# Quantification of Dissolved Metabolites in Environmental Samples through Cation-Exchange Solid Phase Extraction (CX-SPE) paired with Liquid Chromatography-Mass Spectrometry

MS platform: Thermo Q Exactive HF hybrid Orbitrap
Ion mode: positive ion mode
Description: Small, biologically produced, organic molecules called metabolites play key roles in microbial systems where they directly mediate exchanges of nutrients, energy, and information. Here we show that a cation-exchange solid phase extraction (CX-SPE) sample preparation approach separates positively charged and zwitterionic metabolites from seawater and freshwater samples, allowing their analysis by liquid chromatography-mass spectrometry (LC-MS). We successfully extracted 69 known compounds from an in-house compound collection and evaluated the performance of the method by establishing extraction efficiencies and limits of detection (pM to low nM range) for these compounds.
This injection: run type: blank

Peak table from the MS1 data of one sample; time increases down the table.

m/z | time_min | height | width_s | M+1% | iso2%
292.036 | 4.27 | 8.6e4 | 123 | - | -
126.078 | 4.27 | 3.1e4 | 63 | - | -
467.147 | 4.27 | 3.1e4 | 119 | - | -
371.229 | 4.27 | 2.6e4 | 38 | - | -
222.149 | 4.27 | 1.7e4 | 9 | - | -
164.038 | 4.28 | 1.4e5 | 23 | - | -
215.103 | 4.28 | 2.2e4 | 35 | - | -
232.155 | 4.28 | 2.0e4 | 11 | - | -
151.012 | 4.28 | 1.6e4 | 7 | - | -
234.186 | 4.28 | 1.6e4 | 10 | - | -
297.181 | 4.30 | 3.1e4 | 29 | - | -
89.080 | 4.30 | 2.6e4 | 14 | - | -
139.098 | 4.32 | 2.3e4 | 46 | - | -
240.142 | 4.32 | 1.9e4 | 17 | - | -
388.254 | 4.32 | 1.9e4 | 12 | - | -
105.034 | 4.32 | 1.8e4 | 8 | - | -
146.081 | 4.33 | 2.8e4 | 27 | - | -
67.030 | 4.33 | 2.3e4 | 17 | - | -
200.165 | 4.33 | 1.9e4 | 16 | - | -
184.097 | 4.33 | 1.9e4 | 31 | - | -
202.108 | 4.33 | 1.7e4 | 9 | - | -
416.021 | 4.35 | 2.5e4 | 6 | - | -
505.121 | 4.35 | 2.4e4 | 34 | - | -
464.993 | 4.35 | 2.4e4 | 16 | - | -
82.053 | 4.35 | 2.2e4 | 49 | - | -
258.243 | 4.35 | 2.2e4 | 24 | - | -
286.202 | 4.35 | 2.1e4 | 72 | - | -
358.234 | 4.35 | 2.0e4 | 10 | - | -
84.045 | 4.35 | 2.0e4 | 13 | - | -
177.114 | 4.35 | 1.8e4 | 15 | - | -
191.129 | 4.35 | 1.7e4 | 6 | - | -
122.024 | 4.38 | 2.2e4 | 10 | - | -
217.107 | 4.38 | 1.7e4 | 7 | - | -
141.066 | 4.39 | 3.6e4 | 48 | - | -
61.062 | 4.39 | 2.6e4 | 46 | - | -
117.066 | 4.39 | 2.3e4 | 31 | - | -
114.067 | 4.39 | 2.1e4 | 13 | - | -
301.203 | 4.39 | 1.8e4 | 25 | - | -
141.114 | 4.41 | 2.4e4 | 39 | - | -
246.134 | 4.41 | 2.2e4 | 9 | - | -
124.112 | 4.41 | 2.0e4 | 9 | - | -
300.181 | 4.41 | 1.9e4 | 10 | - | -
484.058 | 4.41 | 1.8e4 | 20 | - | -
225.123 | 4.43 | 2.1e4 | 10 | - | -
73.066 | 4.43 | 2.0e4 | 55 | - | -
410.183 | 4.44 | 2.2e4 | 18 | - | -
318.301 | 4.44 | 2.2e4 | 49 | - | -
89.060 | 4.44 | 1.6e4 | 10 | - | -
177.033 | 4.46 | 3.0e4 | 15 | - | -
277.155 | 4.46 | 2.7e4 | 35 | - | -
430.020 | 4.46 | 2.1e4 | 12 | - | -
382.201 | 4.46 | 1.9e4 | 12 | - | -
416.215 | 4.46 | 1.5e4 | 5 | - | -
152.071 | 4.47 | 2.6e4 | 69 | - | -
120.056 | 4.47 | 2.2e4 | 16 | - | -
247.166 | 4.47 | 2.1e4 | 9 | - | -
67.042 | 4.49 | 6.2e4 | 398 | - | -
217.126 | 4.49 | 2.7e4 | 60 | - | -
85.040 | 4.49 | 2.5e4 | 15 | - | -
366.211 | 4.49 | 2.5e4 | 38 | - | -
410.375 | 4.49 | 2.4e4 | 29 | - | -
136.076 | 4.49 | 2.4e4 | 60 | - | -
94.053 | 4.49 | 1.9e4 | 9 | - | -
235.108 | 4.49 | 1.7e4 | 8 | - | -
121.076 | 4.49 | 1.7e4 | 8 | - | -
192.102 | 4.51 | 7.1e4 | 61 | - | -
97.040 | 4.51 | 5.6e4 | 21 | - | -
503.124 | 4.51 | 5.5e4 | 77 | - | -
540.535 | 4.51 | 3.2e4 | 70 | - | -
132.056 | 4.51 | 1.9e4 | 9 | - | -
363.192 | 4.52 | 1.8e4 | 15 | - | -
115.051 | 4.52 | 1.7e4 | 14 | - | -
493.327 | 4.52 | 1.7e4 | 11 | - | -
182.118 | 4.54 | 2.5e4 | 33 | - | -
167.154 | 4.55 | 1.8e4 | 19 | - | -
200.071 | 4.55 | 1.7e4 | 6 | - | -
550.709 | 4.57 | 2.5e4 | 7 | - | -
194.129 | 4.57 | 2.1e4 | 8 | - | -
224.092 | 4.57 | 1.9e4 | 12 | - | -
255.207 | 4.57 | 1.9e4 | 14 | - | -
721.508 | 4.58 | 6.5e4 | 325 | - | -
250.119 | 4.58 | 1.6e4 | 5 | - | -
192.066 | 4.60 | 4.9e4 | 26 | - | -
110.080 | 4.60 | 2.6e4 | 46 | - | -
278.139 | 4.60 | 2.2e4 | 19 | - | -
279.159 | 4.60 | 2.1e4 | 22 | - | -
141.102 | 4.60 | 2.0e4 | 37 | - | -
352.260 | 4.60 | 1.7e4 | 12 | - | -
232.155 | 4.60 | 1.7e4 | 9 | - | -
167.045 | 4.62 | 8.7e4 | 18 | - | -
133.064 | 4.62 | 5.1e4 | 341 | - | -
193.002 | 4.62 | 4.2e4 | 215 | - | -
164.071 | 4.62 | 4.1e4 | 31 | - | -
219.113 | 4.62 | 4.0e4 | 35 | - | -
88.051 | 4.62 | 2.5e4 | 52 | - | -
180.113 | 4.62 | 2.2e4 | 20 | - | -
185.129 | 4.62 | 2.1e4 | 10 | - | -
225.098 | 4.62 | 2.0e4 | 5 | - | -
410.183 | 4.62 | 1.8e4 | 32 | - | -
149.060 | 4.62 | 1.6e4 | 12 | - | -
313.144 | 4.63 | 2.8e4 | 226 | - | -
371.229 | 4.63 | 2.8e4 | 29 | - | -
246.134 | 4.63 | 2.5e4 | 7 | - | -
275.104 | 4.63 | 2.3e4 | 8 | - | -
151.033 | 4.63 | 2.3e4 | 66 | - | -
344.228 | 4.63 | 2.1e4 | 11 | - | -
252.138 | 4.63 | 2.0e4 | 12 | - | -
167.082 | 4.63 | 1.9e4 | 15 | - | -
105.045 | 4.65 | 1.3e5 | 42 | - | -
102.067 | 4.65 | 2.4e4 | 52 | - | -
163.050 | 4.65 | 2.0e4 | 27 | - | -
174.055 | 4.65 | 1.9e4 | 9 | - | -
167.118 | 4.65 | 1.8e4 | 9 | - | -
179.082 | 4.65 | 1.7e4 | 9 | - | -
210.058 | 4.65 | 1.6e4 | 6 | - | -
144.928 | 4.66 | 2.8e4 | 125 | - | -
175.079 | 4.66 | 2.4e4 | 23 | - | -
244.264 | 4.66 | 2.1e4 | 63 | - | -
112.040 | 4.68 | 2.5e4 | 23 | - | -
67.030 | 4.68 | 2.2e4 | 12 | - | -
194.129 | 4.68 | 2.1e4 | 5 | - | -
216.159 | 4.68 | 2.1e4 | 23 | - | -
398.994 | 4.68 | 2.0e4 | 10 | - | -
430.020 | 4.68 | 2.0e4 | 15 | - | -
416.021 | 4.68 | 1.8e4 | 15 | - | -
140.959 | 4.68 | 1.5e4 | 11 | - | -
173.063 | 4.69 | 2.3e4 | 26 | - | -
120.102 | 4.69 | 1.9e4 | 7 | - | -
512.504 | 4.71 | 2.7e4 | 56 | - | -
137.023 | 4.73 | 3.9e4 | 28 | - | -
153.077 | 4.73 | 2.6e4 | 54 | - | -
308.197 | 4.73 | 2.0e4 | 26 | - | -
245.079 | 4.73 | 1.9e4 | 44 | - | -
82.049 | 4.73 | 1.8e4 | 5 | - | -
225.033 | 4.74 | 6.3e4 | 16 | - | -
474.269 | 4.74 | 4.8e4 | 302 | - | -
484.058 | 4.74 | 2.4e4 | 18 | - | -
279.159 | 4.74 | 2.2e4 | 10 | - | -
101.108 | 4.74 | 2.2e4 | 20 | - | -
550.710 | 4.74 | 2.1e4 | 12 | - | -
148.112 | 4.74 | 1.9e4 | 26 | - | -
439.211 | 4.74 | 1.9e4 | 10 | - | -
358.234 | 4.74 | 1.8e4 | 13 | - | -
340.123 | 4.74 | 1.8e4 | 19 | - | -
131.082 | 4.74 | 1.6e4 | 15 | - | -
383.153 | 4.76 | 1.1e5 | 34 | - | -
126.086 | 4.76 | 3.0e4 | 163 | - | -
200.128 | 4.76 | 2.2e4 | 15 | - | -
252.138 | 4.76 | 2.2e4 | 7 | - | -
225.123 | 4.76 | 2.0e4 | 30 | - | -
384.978 | 4.76 | 1.7e4 | 12 | - | -
274.180 | 4.77 | 4.6e4 | 46 | - | -
226.211 | 4.77 | 2.3e4 | 40 | - | -
104.108 | 4.77 | 2.1e4 | 8 | - | -
420.121 | 4.79 | 8.2e4 | 77 | - | -
337.184 | 4.79 | 2.1e4 | 13 | - | -
313.996 | 4.80 | 3.9e4 | 167 | - | -
315.218 | 4.80 | 3.0e4 | 129 | - | -
484.178 | 4.80 | 2.8e4 | 21 | - | -
96.058 | 4.80 | 2.7e4 | 73 | - | -
226.122 | 4.80 | 2.5e4 | 89 | - | -
227.110 | 4.80 | 2.5e4 | 44 | - | -
314.180 | 4.80 | 2.1e4 | 27 | - | -
385.197 | 4.80 | 2.0e4 | 10 | - | -
141.102 | 4.80 | 1.8e4 | 13 | - | -
493.327 | 4.80 | 1.6e4 | 5 | - | -
180.102 | 4.82 | 8.6e4 | 70 | - | -
405.200 | 4.84 | 8.8e4 | 129 | - | -
172.153 | 4.84 | 2.9e4 | 286 | - | -
436.343 | 4.84 | 2.0e4 | 28 | - | -
113.084 | 4.84 | 1.9e4 | 7 | - | -
117.103 | 4.84 | 1.8e4 | 10 | - | -
663.454 | 4.84 | 1.7e4 | 11 | - | -
474.145 | 4.85 | 2.7e4 | 24 | - | -
175.098 | 4.85 | 2.5e4 | 58 | - | -
78.956 | 4.85 | 2.4e4 | 55 | - | -
324.077 | 4.85 | 2.2e4 | 22 | - | -
209.013 | 4.85 | 2.2e4 | 11 | - | -
258.080 | 4.87 | 9.4e4 | 44 | - | -
290.269 | 4.87 | 7.1e4 | 369 | - | -
155.082 | 4.87 | 3.3e4 | 281 | - | -
485.064 | 4.87 | 2.5e4 | 27 | - | -
410.374 | 4.87 | 1.6e4 | 8 | - | -
105.045 | 4.88 | 1.3e5 | 5 | - | -
134.118 | 4.88 | 3.2e4 | 28 | - | -
224.100 | 4.88 | 2.4e4 | 19 | - | -
114.067 | 4.88 | 1.7e4 | 8 | - | -
256.264 | 4.88 | 1.7e4 | 7 | - | -
316.321 | 4.88 | 1.6e4 | 9 | - | -
277.155 | 4.90 | 2.0e4 | 32 | - | -
412.993 | 4.90 | 1.9e4 | 15 | - | -
126.055 | 4.90 | 1.8e4 | 9 | - | -
184.170 | 4.90 | 1.6e4 | 13 | - | -
227.071 | 4.92 | 2.3e4 | 12 | - | -
154.050 | 4.92 | 2.2e4 | 7 | - | -
288.290 | 4.93 | 5.1e4 | 274 | - | -
172.133 | 4.93 | 2.4e4 | 33 | - | -
110.080 | 4.93 | 2.0e4 | 19 | - | -
161.096 | 4.93 | 1.9e4 | 26 | - | -
211.108 | 4.93 | 1.7e4 | 9 | - | -
246.243 | 4.95 | 4.4e4 | 294 | - | -
370.234 | 4.95 | 2.3e4 | 14 | - | -
104.107 | 4.95 | 2.1e4 | 9 | - | -
258.243 | 4.95 | 1.9e4 | 19 | - | -
82.053 | 4.95 | 1.9e4 | 38 | - | -
151.012 | 4.95 | 1.7e4 | 7 | - | -
216.124 | 4.96 | 2.2e4 | 25 | - | -
185.129 | 4.96 | 2.1e4 | 13 | - | -
163.087 | 4.96 | 2.1e4 | 34 | - | -
73.066 | 4.96 | 2.1e4 | 17 | - | -
164.118 | 4.96 | 1.9e4 | 7 | - | -
202.108 | 4.96 | 1.7e4 | 9 | - | -
141.047 | 4.98 | 3.6e4 | 29 | - | -
680.480 | 4.98 | 2.7e4 | 102 | - | -
191.129 | 4.98 | 1.8e4 | 9 | - | -
210.185 | 4.98 | 1.7e4 | 9 | - | -
335.159 | 4.98 | 1.6e4 | 9 | - | -
272.970 | 4.99 | 1.4e5 | 279 | 31 | -
294.033 | 4.99 | 3.4e4 | 121 | - | -
251.055 | 4.99 | 3.1e4 | 126 | - | -
178.986 | 4.99 | 2.8e4 | 129 | - | -
281.150 | 4.99 | 2.5e4 | 140 | - | -
237.123 | 4.99 | 2.4e4 | 50 | - | -
88.051 | 4.99 | 2.1e4 | 28 | - | -
144.102 | 4.99 | 2.0e4 | 15 | - | -
398.265 | 4.99 | 1.9e4 | 7 | - | -
398.994 | 4.99 | 1.7e4 | 24 | - | -
140.959 | 4.99 | 1.7e4 | 9 | - | -
105.045 | 5.01 | 1.3e5 | 9 | - | -
445.384 | 5.01 | 5.3e4 | 318 | - | -
346.118 | 5.01 | 3.5e4 | 29 | - | -
398.125 | 5.01 | 2.7e4 | 86 | - | -
101.108 | 5.01 | 2.3e4 | 7 | - | -
416.215 | 5.01 | 1.7e4 | 14 | - | -
145.097 | 5.01 | 1.7e4 | 12 | - | -
464.993 | 5.03 | 2.4e4 | 48 | - | -
430.020 | 5.03 | 2.3e4 | 5 | - | -
149.060 | 5.03 | 2.2e4 | 9 | - | -
247.166 | 5.03 | 2.1e4 | 38 | - | -
308.197 | 5.03 | 2.1e4 | 17 | - | -
235.108 | 5.03 | 2.0e4 | 10 | - | -
275.278 | 5.04 | 3.6e4 | 280 | - | -
168.066 | 5.04 | 2.2e4 | 43 | - | -
167.118 | 5.04 | 2.1e4 | 23 | - | -
406.204 | 5.04 | 2.0e4 | 26 | - | -
147.055 | 5.04 | 1.8e4 | 23 | - | -
200.128 | 5.04 | 1.6e4 | 9 | - | -
66.035 | 5.06 | 6.1e4 | 444 | - | -
492.324 | 5.06 | 5.5e4 | 251 | - | -
391.190 | 5.06 | 2.4e4 | 85 | - | -
152.107 | 5.06 | 2.3e4 | 24 | - | -
432.281 | 5.06 | 2.3e4 | 9 | - | -
382.201 | 5.06 | 2.1e4 | 5 | - | -
209.129 | 5.06 | 1.7e4 | 16 | - | -
404.078 | 5.07 | 3.0e4 | 15 | - | -
279.159 | 5.07 | 2.4e4 | 72 | - | -
328.202 | 5.07 | 2.3e4 | 15 | - | -
445.667 | 5.07 | 2.1e4 | 8 | - | -
708.512 | 5.07 | 1.7e4 | 9 | - | -
275.104 | 5.09 | 2.5e4 | 28 | - | -
217.107 | 5.09 | 1.9e4 | 6 | - | -
154.050 | 5.09 | 1.9e4 | 13 | - | -
136.062 | 5.10 | 1.3e5 | 24 | - | -
236.129 | 5.10 | 3.6e4 | 78 | - | -
337.184 | 5.10 | 2.5e4 | 18 | - | -
283.166 | 5.10 | 1.9e4 | 7 | - | -
84.045 | 5.10 | 1.9e4 | 23 | - | -
366.251 | 5.10 | 1.6e4 | 10 | - | -
139.098 | 5.12 | 1.9e4 | 8 | - | -
218.211 | 5.12 | 1.8e4 | 21 | - | -
217.089 | 5.14 | 2.0e4 | 6 | - | -
73.066 | 5.14 | 1.9e4 | 8 | - | -
182.081 | 5.15 | 3.6e4 | 57 | - | -
97.042 | 5.15 | 2.8e4 | 11 | - | -
212.164 | 5.15 | 2.0e4 | 7 | - | -
261.160 | 5.15 | 1.9e4 | 8 | - | -
384.222 | 5.17 | 6.9e4 | 281 | - | -
210.185 | 5.17 | 1.9e4 | 11 | - | -
493.327 | 5.17 | 1.9e4 | 4 | - | -
332.164 | 5.17 | 1.7e4 | 10 | - | -
180.113 | 5.17 | 1.7e4 | 19 | - | -
354.337 | 5.17 | 1.7e4 | 10 | - | -
331.202 | 5.18 | 3.6e4 | 294 | - | -
146.081 | 5.18 | 2.9e4 | 43 | - | -
101.108 | 5.18 | 2.4e4 | 23 | - | -
164.107 | 5.18 | 2.2e4 | 16 | - | -
484.058 | 5.18 | 2.0e4 | 15 | - | -
132.056 | 5.20 | 2.6e4 | 31 | - | -
157.134 | 5.20 | 2.0e4 | 12 | - | -
220.170 | 5.20 | 1.9e4 | 11 | - | -
97.051 | 5.20 | 1.9e4 | 11 | - | -
199.049 | 5.20 | 1.8e4 | 9 | - | -
150.027 | 5.21 | 6.7e4 | 761 | - | -
96.056 | 5.21 | 5.5e4 | 20 | - | -
84.081 | 5.21 | 2.9e4 | 112 | - | -
144.081 | 5.21 | 2.5e4 | 13 | - | -
240.123 | 5.21 | 2.2e4 | 20 | - | -
329.171 | 5.21 | 2.0e4 | 9 | - | -
163.123 | 5.21 | 1.9e4 | 8 | - | -
148.112 | 5.21 | 1.7e4 | 12 | - | -
317.171 | 5.21 | 1.5e4 | 13 | - | -
120.056 | 5.23 | 3.2e4 | 23 | - | -
108.045 | 5.23 | 2.4e4 | 17 | - | -
358.234 | 5.23 | 2.3e4 | 56 | - | -
106.066 | 5.23 | 2.2e4 | 18 | - | -
274.111 | 5.24 | 7.6e4 | 29 | - | -
191.082 | 5.24 | 3.3e4 | 26 | - | -
102.067 | 5.24 | 2.4e4 | 8 | - | -
86.097 | 5.24 | 2.2e4 | 51 | - | -
149.060 | 5.24 | 2.0e4 | 8 | - | -
436.343 | 5.24 | 2.0e4 | 19 | - | -
94.053 | 5.24 | 1.8e4 | 17 | - | -
121.076 | 5.24 | 1.8e4 | 7 | - | -
227.790 | 5.24 | 1.8e4 | 12 | - | -
318.301 | 5.26 | 2.2e4 | 13 | - | -
200.164 | 5.26 | 2.0e4 | 12 | - | -
177.114 | 5.26 | 1.9e4 | 9 | - | -
131.082 | 5.26 | 1.9e4 | 8 | - | -
222.076 | 5.26 | 1.8e4 | 10 | - | -
227.184 | 5.28 | 1.8e4 | 16 | - | -
229.199 | 5.29 | 3.1e4 | 181 | - | -
398.265 | 5.29 | 2.4e4 | 19 | - | -
187.079 | 5.31 | 1.0e5 | 37 | - | -
208.170 | 5.31 | 2.8e4 | 114 | - | -
234.185 | 5.31 | 2.6e4 | 12 | - | -
302.223 | 5.31 | 2.3e4 | 27 | - | -
195.077 | 5.31 | 2.2e4 | 18 | - | -
240.142 | 5.31 | 2.0e4 | 22 | - | -
142.123 | 5.32 | 2.7e4 | 181 | - | -
205.097 | 5.32 | 1.9e4 | 8 | - | -
572.632 | 5.34 | 2.6e4 | 19 | - | -
591.404 | 5.34 | 2.6e4 | 19 | - | -
182.118 | 5.34 | 1.8e4 | 7 | - | -
227.212 | 5.35 | 8.2e4 | 305 | - | -
316.176 | 5.35 | 3.0e4 | 83 | - | -
337.184 | 5.35 | 2.5e4 | 27 | - | -
145.097 | 5.35 | 2.2e4 | 21 | - | -
520.355 | 5.35 | 1.9e4 | 7 | - | -
217.089 | 5.35 | 1.8e4 | 7 | - | -
243.134 | 5.35 | 1.7e4 | 15 | - | -
313.176 | 5.37 | 1.2e5 | 291 | - | -
678.997 | 5.37 | 6.6e4 | 19 | - | -
284.197 | 5.37 | 5.2e4 | 36 | - | -
420.006 | 5.37 | 3.2e4 | 22 | - | -
297.192 | 5.37 | 2.5e4 | 21 | - | -
207.124 | 5.37 | 2.4e4 | 98 | - | -
144.102 | 5.37 | 2.1e4 | 59 | - | -
258.243 | 5.37 | 1.5e4 | 8 | - | -
343.296 | 5.38 | 6.1e4 | 150 | - | -
487.654 | 5.38 | 4.0e4 | 28 | - | -
167.082 | 5.38 | 3.6e4 | 56 | - | -
280.170 | 5.38 | 3.6e4 | 85 | - | -
382.110 | 5.38 | 3.0e4 | 13 | - | -
323.175 | 5.38 | 3.0e4 | 17 | - | -
288.144 | 5.38 | 2.8e4 | 154 | - | -
294.134 | 5.38 | 2.7e4 | 203 | - | -
198.113 | 5.38 | 2.5e4 | 135 | - | -
108.081 | 5.38 | 2.3e4 | 89 | - | -
225.123 | 5.38 | 2.1e4 | 28 | - | -
154.086 | 5.38 | 2.0e4 | 20 | - | -
424.599 | 5.40 | 3.2e4 | 19 | - | -
258.156 | 5.40 | 3.1e4 | 16 | - | -
88.051 | 5.40 | 2.0e4 | 7 | - | -
164.118 | 5.40 | 1.8e4 | 6 | - | -
103.087 | 5.42 | 8.9e4 | 4 | - | -
257.165 | 5.42 | 7.4e4 | 235 | - | -
139.098 | 5.42 | 2.5e4 | 74 | - | -
154.050 | 5.42 | 2.4e4 | 36 | - | -
108.056 | 5.42 | 2.1e4 | 9 | - | -
256.264 | 5.42 | 2.0e4 | 16 | - | -
137.082 | 5.42 | 1.9e4 | 5 | - | -
245.113 | 5.42 | 1.7e4 | 6 | - | -
126.078 | 5.43 | 3.0e4 | 20 | - | -
530.644 | 5.43 | 2.5e4 | 7 | - | -
216.095 | 5.43 | 2.2e4 | 9 | - | -
244.264 | 5.43 | 1.9e4 | 8 | - | -
100.040 | 5.45 | 6.2e4 | 18 | - | -
227.184 | 5.45 | 2.3e4 | 29 | - | -
382.200 | 5.45 | 2.2e4 | 6 | - | -
105.034 | 5.45 | 2.1e4 | 64 | - | -
118.111 | 5.45 | 2.0e4 | 13 | - | -
243.150 | 5.46 | 9.0e4 | 297 | - | -
148.993 | 5.46 | 5.6e4 | 21 | - | -
432.238 | 5.46 | 5.2e4 | 169 | - | -
353.207 | 5.46 | 4.0e4 | 246 | - | -
209.154 | 5.46 | 3.4e4 | 75 | - | -
339.265 | 5.46 | 3.4e4 | 60 | - | -
240.142 | 5.46 | 2.5e4 | 10 | - | -
217.107 | 5.46 | 2.4e4 | 12 | - | -
109.102 | 5.46 | 2.2e4 | 23 | - | -
172.097 | 5.46 | 2.1e4 | 19 | - | -
324.077 | 5.46 | 2.1e4 | 7 | - | -
371.327 | 5.46 | 2.1e4 | 21 | - | -
167.154 | 5.46 | 2.1e4 | 53 | - | -
259.149 | 5.46 | 2.0e4 | 8 | - | -
154.123 | 5.46 | 2.0e4 | 29 | - | -
240.123 | 5.46 | 1.9e4 | 18 | - | -
388.254 | 5.46 | 1.9e4 | 17 | - | -
268.015 | 5.48 | 1.1e5 | 328 | - | -
396.395 | 5.48 | 8.8e4 | 247 | 33 | -
